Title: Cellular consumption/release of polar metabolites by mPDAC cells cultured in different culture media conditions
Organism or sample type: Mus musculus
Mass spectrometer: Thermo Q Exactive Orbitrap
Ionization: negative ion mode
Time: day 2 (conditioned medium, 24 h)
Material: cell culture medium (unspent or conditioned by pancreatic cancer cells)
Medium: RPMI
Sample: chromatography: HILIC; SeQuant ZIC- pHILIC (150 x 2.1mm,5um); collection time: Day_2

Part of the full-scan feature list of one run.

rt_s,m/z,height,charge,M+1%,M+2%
511,156.945,3.3e4,-,-,-
511,186.108,3.0e4,-,-,-
511,215.058,2.6e4,-,-,-
511,204.915,1.9e4,-,-,-
511,127.949,1.9e4,-,-,-
512,292.894,9.8e4,-,-,-
512,211.051,7.6e4,-,-,-
512,344.130,7.3e4,-,-,-
512,81.046,2.9e4,-,-,-
512,293.893,2.3e4,-,-,-
512,343.134,2.2e4,-,-,-
512,188.114,1.9e4,-,-,-
513,361.010,1.1e5,1,13,-
513,411.093,1.0e5,-,-,-
513,228.934,7.1e4,-,-,-
513,196.905,6.3e4,-,-,-
513,438.988,3.4e4,-,-,-
513,94.993,3.0e4,-,-,-
513,290.896,2.7e4,-,-,-
513,125.901,2.3e4,-,-,-
515,75.009,2.8e4,-,-,-
515,294.906,2.8e4,-,-,-
515,257.927,2.4e4,-,-,-
516,286.061,4.2e4,-,-,-
516,199.956,2.2e4,-,-,-
516,90.028,2.1e4,-,-,-
517,120.058,4.4e4,-,-,-
517,94.972,4.1e4,-,-,-
517,87.046,2.5e4,-,-,-
517,434.031,2.3e4,-,-,-
517,167.059,2.0e4,-,-,-
518,184.090,5.7e4,-,-,-
518,143.036,5.4e4,-,-,-
518,334.994,4.9e4,-,-,-
518,356.053,4.9e4,-,-,-
518,172.967,4.0e4,-,-,-
518,386.976,3.9e4,-,-,-
518,447.177,3.9e4,-,-,-
518,71.014,3.1e4,-,-,-
518,300.103,2.6e4,-,-,-
518,239.005,2.2e4,-,-,-
518,397.165,2.2e4,-,-,-
518,367.108,1.9e4,-,-,-
518,106.004,1.9e4,-,-,-
519,179.058,2.1e5,1,10,-
519,242.054,8.4e4,-,-,-
519,174.963,8.3e4,-,-,-
519,113.025,5.5e4,-,-,-
519,159.042,5.5e4,-,-,-
519,236.955,5.5e4,-,-,-
519,313.011,5.4e4,-,-,-
519,137.988,4.1e4,-,-,-
519,115.034,3.6e4,-,-,-
519,190.074,2.3e4,-,-,-
519,339.008,2.2e4,-,-,-
519,315.096,2.2e4,-,-,-
519,171.053,2.1e4,-,-,-
519,239.025,2.1e4,-,-,-
521,308.998,1.7e5,1,10,-
521,313.933,1.2e5,-,-,-
521,283.032,4.1e4,-,-,-
521,349.122,3.4e4,-,-,-
521,115.004,3.3e4,-,-,-
521,470.155,2.7e4,-,-,-
521,297.920,2.3e4,-,-,-
521,326.094,2.0e4,-,-,-
521,315.930,1.9e4,-,-,-
522,343.024,2.0e5,1,17,17
522,164.040,1.3e5,-,-,-
522,296.084,3.5e4,-,-,-
522,316.983,3.5e4,-,-,-
522,237.952,3.3e4,-,-,-
522,134.974,3.2e4,-,-,-
522,160.951,2.7e4,-,-,-
522,326.143,2.6e4,-,-,-
522,662.405,2.4e4,-,-,-
523,200.058,7.6e4,-,-,-
523,542.034,6.3e4,1,27,-
523,287.054,5.7e4,-,-,-
523,115.034,5.6e4,-,-,-
523,421.001,3.8e4,-,-,-
523,106.070,3.5e4,-,-,-
523,406.906,2.7e4,-,-,-
523,130.016,2.6e4,-,-,-
523,371.871,2.4e4,-,-,-
523,204.915,1.9e4,-,-,-
524,233.926,1.3e5,-,-,-
524,338.007,8.9e4,-,-,-
524,173.083,5.0e4,-,-,-
524,638.017,2.9e4,-,-,-
524,485.137,2.4e4,-,-,-
524,314.933,2.1e4,-,-,-
525,94.984,1.0e5,-,-,-
525,234.923,9.2e4,-,-,-
525,370.872,5.4e4,-,-,-
525,172.967,4.5e4,-,-,-
525,358.883,3.5e4,-,-,-
525,120.013,2.4e4,-,-,-
525,458.842,2.2e4,-,-,-
525,77.970,2.0e4,-,-,-
525,168.052,1.9e4,-,-,-
527,122.969,6.3e4,-,-,-
527,312.901,4.6e4,-,-,-
527,320.898,4.0e4,-,-,-
527,116.960,2.0e4,-,-,-
527,210.903,1.9e4,-,-,-
528,188.941,1.0e5,-,-,-
528,167.022,9.2e4,-,-,-
528,298.916,7.1e4,-,-,-
528,212.053,5.8e4,-,-,-
528,216.020,5.3e4,-,-,-
528,184.970,4.7e4,-,-,-
528,187.093,4.3e4,-,-,-
528,172.952,4.1e4,-,-,-
528,169.851,3.9e4,-,-,-
528,136.938,3.0e4,-,-,-
528,233.976,2.6e4,-,-,-
528,167.853,2.6e4,-,-,-
528,196.912,2.3e4,-,-,-
529,260.982,1.3e5,-,-,-
529,258.984,1.1e5,-,-,-
529,233.108,5.6e4,-,-,-
529,162.962,5.2e4,-,-,-
529,194.942,5.2e4,-,-,-
529,130.052,2.5e4,-,-,-
529,206.048,2.1e4,-,-,-
530,238.004,2.0e5,-,-,-
530,236.006,1.8e5,-,-,-
530,277.966,4.9e4,-,-,-
530,178.817,4.5e4,-,-,-
530,206.952,3.1e4,-,-,-
530,127.898,2.3e4,-,-,-
531,216.782,4.1e4,-,-,-
531,125.901,3.3e4,-,-,-
531,98.026,2.9e4,-,-,-
531,104.004,2.6e4,-,-,-
531,220.938,2.5e4,-,-,-
531,139.977,2.2e4,-,-,-
533,314.851,7.7e4,-,-,-
533,408.842,7.1e4,-,-,-
533,334.859,5.5e4,-,-,-
533,214.785,4.7e4,-,-,-
533,176.819,2.6e4,-,-,-
533,284.270,2.1e4,-,-,-
534,251.065,7.6e4,-,-,-
534,312.853,7.2e4,-,-,-
534,213.786,3.4e4,-,-,-
534,223.070,2.9e4,-,-,-
535,256.881,2.2e5,-,-,-
535,168.838,9.9e4,-,-,-
535,410.840,8.6e4,-,-,-
535,180.928,4.3e4,-,-,-
535,174.830,2.4e4,-,-,-
535,116.036,2.3e4,-,-,-
536,94.978,9.3e4,-,-,-
536,257.821,7.4e4,-,-,-
536,94.985,3.7e4,-,-,-
538,261.000,3.5e4,-,-,-
539,170.835,1.9e5,-,-,-
539,270.900,1.7e5,-,-,-
539,208.928,1.5e5,-,-,-
539,290.908,1.5e5,-,-,-
539,176.906,1.3e5,-,-,-
539,174.908,1.2e5,-,-,-
539,162.844,1.1e5,-,-,-
539,338.032,8.0e4,-,-,-
539,208.950,7.3e4,-,-,-
539,171.833,7.2e4,-,-,-
539,172.832,7.1e4,-,-,-
539,260.733,2.4e4,-,-,-
540,198.081,1.5e5,-,-,-
540,150.891,1.2e5,-,-,-
540,165.021,1.0e5,-,-,-
540,685.195,7.8e4,-,-,-
540,259.057,7.1e4,-,-,-
540,166.837,6.5e4,-,-,-
540,159.846,6.5e4,-,-,-
540,161.844,6.3e4,-,-,-
540,201.115,5.5e4,-,-,-
540,269.903,5.4e4,-,-,-
540,189.078,5.0e4,-,-,-
540,157.038,4.8e4,-,-,-
540,164.985,4.2e4,-,-,-
540,115.955,3.4e4,-,-,-
540,348.878,3.4e4,-,-,-
540,173.047,2.7e4,-,-,-
540,74.203,2.7e4,-,-,-
540,201.079,2.7e4,-,-,-
540,90.031,2.3e4,-,-,-
541,194.053,1.9e5,-,-,-
541,252.069,9.6e4,-,-,-
541,131.958,9.1e4,-,-,-
541,234.058,7.8e4,-,-,-
541,346.882,6.3e4,-,-,-
541,329.155,5.6e4,-,-,-
541,104.413,3.7e4,-,-,-
542,260.054,2.4e5,-,-,-
542,217.050,2.0e5,-,-,-
542,273.103,1.1e5,-,-,-
542,164.841,1.1e5,-,-,-
